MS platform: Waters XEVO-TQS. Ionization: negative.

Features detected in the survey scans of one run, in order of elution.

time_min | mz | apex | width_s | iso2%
1.63 | 215.463 | 4.5e6 | 12 | -
1.63 | 160.391 | 4.5e6 | 10 | -
1.63 | 61.637 | 4.1e6 | 12 | -
1.63 | 160.327 | 3.9e6 | 12 | -
1.63 | 58.370 | 3.8e6 | 12 | -
1.63 | 183.381 | 3.6e6 | 41 | -
1.63 | 164.745 | 3.5e6 | 10 | -
1.63 | 165.129 | 3.4e6 | 10 | -
1.63 | 119.340 | 3.4e6 | 14 | -
1.63 | 197.149 | 3.4e6 | 8 | -
1.63 | 112.616 | 3.3e6 | 35 | -
1.63 | 145.597 | 3.0e6 | 14 | -
1.63 | 170.253 | 2.9e6 | 31 | -
1.63 | 157.317 | 2.8e6 | 24 | -
1.63 | 136.568 | 2.7e6 | 12 | -
1.63 | 146.366 | 2.7e6 | 22 | -
1.63 | 170.317 | 2.1e6 | 22 | -
1.63 | 96.925 | 2.1e6 | 18 | -
1.63 | 132.853 | 2.1e6 | 22 | -
1.63 | 170.957 | 1.9e6 | 41 | -
1.67 | 61.893 | 4.6e6 | 18 | -
1.67 | 61.701 | 4.6e6 | 10 | -
1.67 | 198.365 | 4.5e6 | 8 | -
1.67 | 168.331 | 4.4e6 | 16 | -
1.67 | 113.000 | 4.0e6 | 20 | -
1.67 | 396.995 | 4.0e6 | 18 | -
1.67 | 153.858 | 3.9e6 | 12 | -
1.67 | 199.262 | 3.9e6 | 10 | -
1.67 | 195.228 | 3.8e6 | 10 | -
1.67 | 164.809 | 3.6e6 | 14 | -
1.67 | 201.951 | 3.5e6 | 10 | -
1.67 | 195.164 | 3.2e6 | 14 | -
1.67 | 62.213 | 3.2e6 | 8 | -
1.67 | 173.070 | 3.0e6 | 8 | -
1.67 | 283.340 | 2.8e6 | 20 | -
1.67 | 62.149 | 2.7e6 | 12 | -
1.67 | 164.873 | 2.5e6 | 8 | -
1.67 | 162.312 | 2.4e6 | 14 | -
1.67 | 201.823 | 2.4e6 | 8 | -
1.67 | 170.381 | 2.2e6 | 20 | -
1.67 | 161.351 | 2.1e6 | 8 | -
1.67 | 254.845 | 2.0e6 | 16 | -
1.67 | 199.070 | 1.8e6 | 12 | -
1.67 | 96.797 | 1.8e6 | 14 | -
1.67 | 199.134 | 1.7e6 | 12 | -
1.70 | 258.239 | 4.8e6 | 12 | -
1.70 | 61.829 | 4.5e6 | 16 | -
1.70 | 183.252 | 4.4e6 | 24 | -
1.70 | 182.484 | 4.2e6 | 33 | -
1.70 | 200.351 | 4.0e6 | 8 | -
1.70 | 255.293 | 3.9e6 | 20 | -
1.70 | 162.376 | 3.8e6 | 18 | -
1.70 | 161.287 | 3.5e6 | 12 | -
1.70 | 61.957 | 3.4e6 | 12 | -
1.70 | 219.626 | 3.4e6 | 18 | -
1.70 | 258.303 | 3.3e6 | 12 | -
1.70 | 164.681 | 3.2e6 | 14 | -
1.70 | 201.439 | 3.1e6 | 10 | -
1.70 | 62.085 | 3.1e6 | 22 | -
1.70 | 62.021 | 2.9e6 | 12 | -
1.70 | 396.739 | 2.8e6 | 22 | -
1.70 | 113.384 | 2.8e6 | 10 | -
1.70 | 220.010 | 2.7e6 | 22 | -
1.70 | 164.489 | 2.7e6 | 16 | -
1.70 | 255.229 | 2.5e6 | 22 | -
1.70 | 130.227 | 2.4e6 | 14 | -
1.70 | 96.605 | 2.4e6 | 18 | -
1.70 | 195.035 | 2.2e6 | 27 | -
1.70 | 194.971 | 2.1e6 | 12 | -
1.70 | 283.212 | 1.8e6 | 39 | -
1.70 | 164.361 | 1.8e6 | 10 | -
1.73 | 112.552 | 4.6e6 | 18 | -
1.73 | 256.254 | 4.3e6 | 14 | -
1.73 | 260.032 | 4.2e6 | 14 | -
1.73 | 130.163 | 3.7e6 | 12 | -
1.73 | 118.572 | 3.4e6 | 43 | -
1.73 | 259.840 | 3.3e6 | 16 | -
1.73 | 259.776 | 2.9e6 | 14 | -
1.73 | 260.096 | 2.9e6 | 12 | -
1.73 | 129.971 | 2.7e6 | 14 | -
1.73 | 112.488 | 2.6e6 | 57 | -
1.73 | 220.138 | 2.2e6 | 8 | -
1.73 | 133.109 | 2.2e6 | 14 | -
1.73 | 259.456 | 2.1e6 | 8 | -
1.73 | 220.202 | 2.1e6 | 20 | -
1.73 | 219.882 | 2.0e6 | 18 | -
1.73 | 283.276 | 2.0e6 | 18 | -
1.77 | 257.342 | 4.3e6 | 16 | -
1.77 | 259.968 | 3.5e6 | 12 | -
1.77 | 182.420 | 2.6e6 | 10 | -
1.77 | 257.278 | 2.5e6 | 14 | -
1.77 | 219.818 | 2.4e6 | 10 | -
1.77 | 219.754 | 2.4e6 | 16 | -
1.77 | 220.074 | 2.1e6 | 14 | -
1.77 | 219.946 | 2.1e6 | 8 | -
1.84 | 129.843 | 3.2e6 | 12 | -
1.84 | 129.651 | 3.1e6 | 10 | -
1.84 | 130.035 | 2.9e6 | 10 | -
1.84 | 129.907 | 2.5e6 | 14 | -
1.84 | 129.779 | 2.4e6 | 12 | -
